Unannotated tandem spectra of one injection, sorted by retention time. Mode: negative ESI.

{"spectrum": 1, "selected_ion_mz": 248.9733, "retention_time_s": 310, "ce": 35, "peak_list": [[217.714, 1], [248.973, 100]]}

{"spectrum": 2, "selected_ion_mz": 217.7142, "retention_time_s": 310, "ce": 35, "peak_list": [[99.029, 100], [126.086, 77], [135.954, 85], [156.861, 86], [185.011, 94]]}

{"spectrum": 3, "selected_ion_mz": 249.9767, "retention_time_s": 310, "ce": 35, "peak_list": [[183.130, 2], [186.948, 2], [246.220, 3], [249.978, 100]]}

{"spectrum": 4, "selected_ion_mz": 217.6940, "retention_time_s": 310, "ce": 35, "peak_list": [[55.290, 90], [63.342, 100], [64.386, 82], [71.850, 89], [75.024, 88], [88.146, 99], [148.400, 91], [160.967, 98], [178.779, 98]]}

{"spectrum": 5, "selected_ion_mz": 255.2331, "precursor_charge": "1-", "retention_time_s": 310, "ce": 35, "peak_list": [[68.924, 1], [217.574, 12], [255.233, 100]]}

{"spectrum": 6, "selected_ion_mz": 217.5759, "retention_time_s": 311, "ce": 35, "peak_list": [[88.076, 70], [141.101, 86], [142.820, 74], [153.196, 100], [156.951, 78], [169.027, 72], [180.015, 76]]}

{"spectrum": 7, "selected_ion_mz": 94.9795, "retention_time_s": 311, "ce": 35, "peak_list": [[76.969, 100], [79.956, 12], [94.979, 64]]}

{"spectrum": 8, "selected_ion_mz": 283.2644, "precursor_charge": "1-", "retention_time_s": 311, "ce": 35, "peak_list": [[56.999, 1], [159.107, 1], [181.084, 1], [217.013, 14], [217.025, 2], [217.034, 1], [283.264, 100]]}

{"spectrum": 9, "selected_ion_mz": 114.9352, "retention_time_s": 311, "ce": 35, "peak_list": [[71.049, 2], [80.042, 1], [84.025, 1], [97.930, 4], [114.935, 100]]}

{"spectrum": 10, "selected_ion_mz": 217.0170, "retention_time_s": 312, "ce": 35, "peak_list": [[51.064, 95], [52.925, 84], [96.113, 92], [141.894, 100], [211.222, 94]]}

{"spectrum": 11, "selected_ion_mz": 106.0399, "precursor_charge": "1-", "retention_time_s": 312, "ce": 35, "peak_list": [[64.018, 13], [65.013, 17], [101.066, 2], [106.040, 100]]}

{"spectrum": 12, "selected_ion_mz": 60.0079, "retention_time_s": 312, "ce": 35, "peak_list": [[59.984, 23], [60.008, 100]]}

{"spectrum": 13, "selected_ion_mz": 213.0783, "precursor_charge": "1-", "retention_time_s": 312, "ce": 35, "peak_list": [[63.961, 17], [64.969, 48], [65.968, 4], [92.049, 7], [93.053, 9], [136.043, 5], [137.047, 3], [141.001, 6], [142.004, 6], [147.100, 18], [149.116, 30], [156.012, 3], [157.015, 4], [213.078, 100]]}

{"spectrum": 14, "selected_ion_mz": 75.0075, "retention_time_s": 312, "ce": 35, "peak_list": [[59.966, 100], [69.851, 4], [75.008, 16]]}

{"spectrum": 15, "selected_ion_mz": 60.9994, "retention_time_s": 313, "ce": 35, "peak_list": [[60.992, 100]]}

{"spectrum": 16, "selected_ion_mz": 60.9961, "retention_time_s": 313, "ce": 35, "peak_list": [[60.992, 100]]}

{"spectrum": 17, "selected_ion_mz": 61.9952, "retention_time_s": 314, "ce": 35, "peak_list": [[60.992, 1], [61.987, 100], [61.995, 56]]}

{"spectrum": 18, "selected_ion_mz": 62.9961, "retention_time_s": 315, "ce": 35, "peak_list": [[62.996, 100]]}

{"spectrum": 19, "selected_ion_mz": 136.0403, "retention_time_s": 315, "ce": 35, "peak_list": [[93.021, 6], [108.032, 16], [109.029, 6], [109.941, 31], [136.040, 100]]}

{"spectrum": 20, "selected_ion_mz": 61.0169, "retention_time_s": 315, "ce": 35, "peak_list": [[60.992, 100]]}

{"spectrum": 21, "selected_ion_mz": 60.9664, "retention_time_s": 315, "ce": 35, "peak_list": [[60.992, 100]]}

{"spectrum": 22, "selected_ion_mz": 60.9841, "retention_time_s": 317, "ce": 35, "peak_list": [[60.992, 100]]}

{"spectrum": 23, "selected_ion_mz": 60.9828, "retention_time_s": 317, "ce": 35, "peak_list": [[60.992, 100]]}

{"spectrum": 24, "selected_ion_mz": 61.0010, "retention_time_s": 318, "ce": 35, "peak_list": [[60.992, 100]]}

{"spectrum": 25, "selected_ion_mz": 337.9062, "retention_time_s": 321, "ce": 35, "peak_list": [[216.170, 20], [216.185, 6], [248.973, 100]]}

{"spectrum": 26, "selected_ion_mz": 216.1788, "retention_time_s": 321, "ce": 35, "peak_list": [[55.021, 69], [93.960, 71], [162.088, 100], [177.089, 75], [183.905, 86], [210.110, 71]]}

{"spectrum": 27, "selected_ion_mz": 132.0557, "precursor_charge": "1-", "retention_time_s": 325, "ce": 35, "peak_list": [[56.020, 27], [64.061, 26], [67.029, 58], [88.017, 30], [91.029, 100], [102.902, 32], [129.152, 28], [132.055, 64]]}

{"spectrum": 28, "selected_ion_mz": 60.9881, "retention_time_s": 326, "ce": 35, "peak_list": [[60.992, 100]]}

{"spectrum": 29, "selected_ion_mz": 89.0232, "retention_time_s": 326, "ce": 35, "peak_list": [[53.972, 2], [54.930, 2], [71.013, 6], [87.008, 3], [89.023, 100]]}

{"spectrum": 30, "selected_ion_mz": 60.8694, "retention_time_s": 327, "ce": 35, "peak_list": [[60.992, 100]]}

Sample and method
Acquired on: Thermo Scientific Q Exactive
Run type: pooled QC
This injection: has internal standards: FALSE; Pooled; material: Suspended Marine Particulate Matter; lc column type: HILIC; dilution factor: 1
Dataset: Glycine betaine uptake and metabolism in marine microbial communities
